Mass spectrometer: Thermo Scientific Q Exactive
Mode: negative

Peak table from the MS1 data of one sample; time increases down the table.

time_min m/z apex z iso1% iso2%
16.30 97.000 8.2e4 - - -
16.30 155.064 8.2e4 - - -
16.31 372.971 5.5e4 - - -
16.31 121.073 3.5e4 - - -
16.32 130.061 2.6e5 - - -
16.32 111.056 7.2e4 - - -
16.32 99.047 6.8e4 - - -
16.32 165.078 6.0e4 - - -
16.32 138.067 4.2e4 - - -
16.32 132.057 3.1e4 - - -
16.37 124.052 1.5e5 - - -
16.37 269.212 1.1e5 - - -
16.37 297.243 8.8e4 - - -
16.37 159.103 6.6e4 - - -
16.37 158.082 4.6e4 - - -
16.37 172.098 3.1e4 - - -
16.40 271.228 6.9e4 - - -
16.43 76.970 2.5e5 - - -
16.48 92.034 6.7e4 - - -
16.51 141.070 1.0e5 - - -
16.51 155.063 9.4e4 - - -
16.51 95.010 7.2e4 - - -
16.53 140.964 1.0e5 - - -
16.53 194.819 4.6e4 - - -
16.54 165.078 3.5e4 - - -
16.56 165.041 2.9e4 - - -
16.58 140.986 3.0e4 - - -
16.60 124.052 1.5e5 - - -
16.60 269.212 1.1e5 - - -
16.60 297.243 8.5e4 - - -
16.60 271.228 7.1e4 - - -
16.60 158.082 3.9e4 - - -
16.60 201.150 3.0e4 - - -
16.66 103.040 3.1e5 - - -
16.66 111.020 3.0e5 - - -
16.66 92.034 6.8e4 - - -
16.66 90.028 5.0e4 - - -
16.66 77.015 4.8e4 - - -
16.66 118.051 3.3e4 - - -
16.66 197.012 3.0e4 - - -
16.72 95.011 7.1e4 - - -
16.75 109.041 3.2e5 - - -
16.75 130.061 2.8e5 - - -
16.75 94.030 2.2e5 - - -
16.75 123.057 1.9e5 - - -
16.75 135.045 1.7e5 - - -
16.75 82.041 1.6e5 - - -
16.75 185.072 1.3e5 - - -
16.75 165.078 1.2e5 - - -
16.75 108.046 9.8e4 - - -
16.75 138.067 9.5e4 - - -
16.75 346.260 9.3e4 - - -
16.75 132.057 9.1e4 - - -
16.75 111.056 8.7e4 - - -
16.75 137.072 8.3e4 - - -
16.75 97.041 8.3e4 - - -
16.75 151.051 6.6e4 - - -
16.75 125.036 6.5e4 - - -
16.75 150.067 6.4e4 - - -
16.75 99.047 5.8e4 - - -
16.75 147.067 4.8e4 - - -
16.75 112.051 4.5e4 - - -
16.75 152.083 4.4e4 - - -
16.75 153.067 4.3e4 - - -
16.75 121.072 4.0e4 - - -
16.75 141.067 3.9e4 - - -
16.75 155.083 3.3e4 - - -
16.75 148.063 3.2e4 - - -
16.76 141.071 1.0e5 - - -
16.82 120.987 3.0e4 - - -
16.85 135.045 8.9e4 - - -
16.85 165.041 3.1e4 - - -
16.87 116.035 1.1e5 - - -
16.87 92.034 8.9e4 - - -
16.87 77.015 5.3e4 - - -
16.87 127.997 4.1e4 - - -
16.91 253.924 3.9e4 - - -
16.92 76.970 2.9e5 - - -
16.92 141.070 1.0e5 - - -
16.92 155.063 9.1e4 - - -
16.92 95.010 8.6e4 - - -
16.92 97.000 7.4e4 - - -
16.94 94.951 8.2e4 - - -
16.95 141.071 9.0e4 - - -
16.96 140.964 1.0e5 - - -
16.96 154.940 9.0e4 - - -
16.96 92.034 7.2e4 - - -
16.96 120.987 4.1e4 - - -
16.97 111.056 5.2e4 - - -
16.99 141.070 1.0e5 - - -
16.99 194.992 4.5e4 - - -
17.00 155.063 8.0e4 - - -
17.01 94.951 7.8e4 - - -
17.04 120.035 2.8e5 - - -
17.04 98.025 2.0e5 - - -
17.04 124.052 1.4e5 - - -
17.04 92.034 1.4e5 - - -
17.04 140.963 1.1e5 - - -
17.04 116.035 1.0e5 - - -
17.04 154.940 8.9e4 - - -
17.04 90.028 8.2e4 - - -
17.04 130.051 7.5e4 - - -
17.04 96.939 6.9e4 - - -
17.04 144.067 6.0e4 - - -
17.04 194.818 5.3e4 - - -
17.04 72.993 4.8e4 - - -
17.04 271.228 4.4e4 - - -
17.04 158.082 4.3e4 - - -
17.04 83.001 3.2e4 - - -
17.06 196.904 8.3e4 - - -
17.08 273.883 9.1e4 - - -
17.10 262.953 3.5e4 - - -
17.11 192.911 3.0e5 - - -
17.11 234.914 2.5e5 - - -
17.11 270.935 3.3e4 - - -
17.11 115.004 3.2e4 - - -
17.12 196.903 1.3e5 - - -
17.12 196.910 7.9e4 - - -
17.12 97.000 6.9e4 - - -
17.13 155.064 8.9e4 - - -
17.14 141.071 1.1e5 - - -
17.14 95.010 8.3e4 - - -
17.17 140.963 1.1e5 - - -
17.17 96.939 7.4e4 - - -
17.17 194.819 5.3e4 - - -
17.17 177.903 3.7e4 - - -
17.18 124.052 1.9e5 - - -
17.18 130.061 1.5e5 - - -
17.18 269.212 1.2e5 - - -
17.18 224.166 7.9e4 - - -
17.18 297.243 7.5e4 - - -
17.18 271.228 7.3e4 - - -
17.18 299.202 6.5e4 - - -
17.18 164.072 6.0e4 - - -
17.18 158.082 5.3e4 - - -
17.18 144.067 4.4e4 - - -
17.18 191.113 3.8e4 - - -
17.18 172.098 3.5e4 - - -
17.18 165.078 3.5e4 - - -
17.19 274.880 3.4e4 - - -
17.20 116.035 1.2e5 - - -
17.20 92.034 1.0e5 - - -
17.20 90.028 7.2e4 - - -
17.20 77.015 5.7e4 - - -
17.22 76.970 3.0e5 - - -
17.22 94.951 8.0e4 - - -
17.31 282.958 3.0e4 - - -
17.32 95.011 7.0e4 - - -
17.32 97.001 5.9e4 - - -
17.32 194.994 3.7e4 - - -
17.34 138.971 9.9e4 - - -
17.35 140.964 1.0e5 - - -
17.35 154.940 9.1e4 - - -
17.35 237.958 4.9e4 - - -
17.35 300.870 3.3e4 - - -
17.38 95.010 8.6e4 - - -
17.39 76.970 3.0e5 - - -
17.41 140.963 1.1e5 - - -
17.42 154.940 1.1e5 - - -
17.42 188.905 3.1e4 - - -
17.43 154.941 8.4e4 - - -
17.43 96.939 6.0e4 - - -
17.43 194.820 4.0e4 - - -
17.44 330.902 7.0e4 - - -
17.44 312.891 6.3e4 - - -
17.44 348.912 4.5e4 - - -
17.44 315.927 4.1e4 - - -
17.48 95.976 1.8e5 - - -
17.54 240.871 3.4e4 - - -
17.54 111.056 3.1e4 - - -
17.55 247.990 4.5e4 - - -
17.56 194.994 4.5e4 - - -
17.57 252.924 3.4e5 - - -
17.58 94.951 9.0e4 - - -
17.59 314.931 5.8e4 - - -
17.60 236.953 3.4e5 - - -
17.60 278.000 1.4e5 - - -
17.63 194.820 3.8e4 - - -
17.66 124.052 1.5e5 - - -
17.68 96.939 5.3e4 - - -
17.70 237.950 1.5e5 - - -
17.73 120.987 3.2e4 - - -
17.74 157.006 1.2e5 - - -
17.74 94.951 1.1e5 - - -
17.74 140.964 8.2e4 - - -
17.75 151.061 4.5e4 - - -
17.77 140.963 7.2e4 - - -
17.78 157.006 1.3e5 - - -
17.78 154.940 1.1e5 - - -
17.78 174.962 4.0e4 - - -
17.80 232.925 1.0e5 - - -
17.81 336.898 2.3e5 - - -
17.81 166.984 1.6e5 - - -
17.82 121.073 3.2e4 - - -
17.84 155.064 1.1e5 - - -
17.84 95.010 1.1e5 - - -
17.84 141.071 8.3e4 - - -
17.86 111.020 2.3e5 - - -
17.87 208.934 2.7e5 - - -
17.87 269.212 8.5e4 - - -
17.87 140.963 7.8e4 - - -
17.87 224.165 6.5e4 - - -
17.87 271.228 5.8e4 - - -
17.87 227.005 4.6e4 - - -
17.87 235.182 3.7e4 - - -
17.87 158.082 3.7e4 - - -
17.88 180.033 5.1e4 - - -
17.88 157.976 4.3e4 - - -
17.89 173.957 2.7e5 - - -
17.89 459.327 2.1e5 1 34 -
17.89 94.951 1.0e5 - - -
17.89 519.347 7.2e4 1 44 -
17.89 156.944 7.0e4 - - -
17.89 300.968 6.8e4 - - -
17.89 335.902 6.5e4 - - -
17.89 522.322 6.5e4 1 27 -
17.89 233.979 4.1e4 - - -
17.89 338.895 3.1e4 - - -
17.92 196.994 1.8e5 - - -
17.92 95.010 1.1e5 - - -
17.93 155.947 1.1e5 1 11 -
17.93 337.898 5.6e4 - - -
17.93 357.938 3.3e4 - - -
17.94 136.991 2.3e5 - - -
17.94 210.932 1.1e5 - - -
17.94 130.957 6.4e4 - - -
17.94 258.975 3.7e4 - - -
17.94 116.973 3.0e4 - - -
17.99 154.940 1.1e5 - - -
17.99 96.985 7.2e4 - - -
17.99 200.023 3.6e4 - - -
17.99 418.901 3.2e4 - - -
18.00 96.977 2.8e5 - - -
18.00 174.955 1.8e5 - - -
18.01 140.964 6.5e4 - - -
18.05 95.010 1.1e5 - - -
18.05 155.064 1.0e5 - - -
18.05 141.071 6.7e4 - - -
18.10 157.006 1.2e5 - - -
18.10 205.160 6.4e4 - - -
18.11 430.390 2.1e5 1 27 -
18.11 402.359 9.3e4 1 26 -
18.12 165.041 3.4e4 - - -
18.14 157.006 1.1e5 - - -
18.14 140.963 5.7e4 - - -
18.15 94.951 8.8e4 - - -
18.15 379.909 3.8e4 - - -
18.22 157.006 1.1e5 - - -
18.26 154.940 8.5e4 - - -
18.26 140.963 6.0e4 - - -
18.29 114.936 4.9e4 - - -
18.30 155.064 8.1e4 - - -
18.30 141.071 5.8e4 - - -
18.35 120.987 3.0e4 - - -
18.39 114.936 3.7e4 - - -
18.40 155.064 7.8e4 - - -
18.40 95.011 7.3e4 - - -
18.40 380.905 7.3e4 - - -
18.40 141.071 5.6e4 - - -
18.42 83.001 3.9e4 - - -
18.45 165.041 3.9e4 - - -
18.47 86.000 2.8e5 - - -
18.54 94.951 7.6e4 - - -
18.57 154.941 7.0e4 - - -
18.58 301.932 5.1e4 - - -
18.59 275.935 4.5e4 - - -
18.59 118.918 3.0e4 - - -
18.64 95.010 7.5e4 - - -
18.67 94.951 7.3e4 - - -
18.67 154.940 7.0e4 - - -
18.70 95.010 7.6e4 - - -
18.70 155.063 7.2e4 - - -
18.70 141.070 5.2e4 - - -
18.70 83.049 4.2e4 - - -
18.71 302.928 9.1e4 - - -
18.71 197.958 5.7e4 - - -
18.72 165.041 3.9e4 - - -
18.73 95.011 5.6e4 - - -
18.73 155.064 5.5e4 - - -
18.73 141.071 4.0e4 - - -
18.73 83.050 3.0e4 - - -
18.75 248.973 3.4e4 - - -
18.82 95.010 7.2e4 - - -
18.82 155.063 6.8e4 - - -
18.84 257.925 3.6e4 - - -
18.87 155.064 4.9e4 - - -
18.87 95.011 4.8e4 - - -
18.87 141.071 3.9e4 - - -
18.87 83.050 3.0e4 - - -
18.94 140.963 5.9e4 - - -
18.94 83.001 4.7e4 - - -
19.10 154.940 6.3e4 - - -
19.12 95.011 4.6e4 - - -
19.13 94.951 6.2e4 - - -
19.15 154.940 5.6e4 - - -
19.30 154.941 4.8e4 - - -
19.33 155.064 5.3e4 - - -
19.45 141.070 8.3e4 - - -
19.49 140.963 7.0e4 - - -
19.67 121.031 9.4e4 - - -
19.69 173.957 6.1e4 - - -
19.71 155.064 4.1e4 - - -
19.78 83.050 3.6e4 - - -
19.83 141.071 5.8e4 - - -
19.86 173.957 5.6e4 - - -
19.90 141.070 8.3e4 - - -
19.92 140.963 8.6e4 - - -
19.98 140.964 8.6e4 - - -
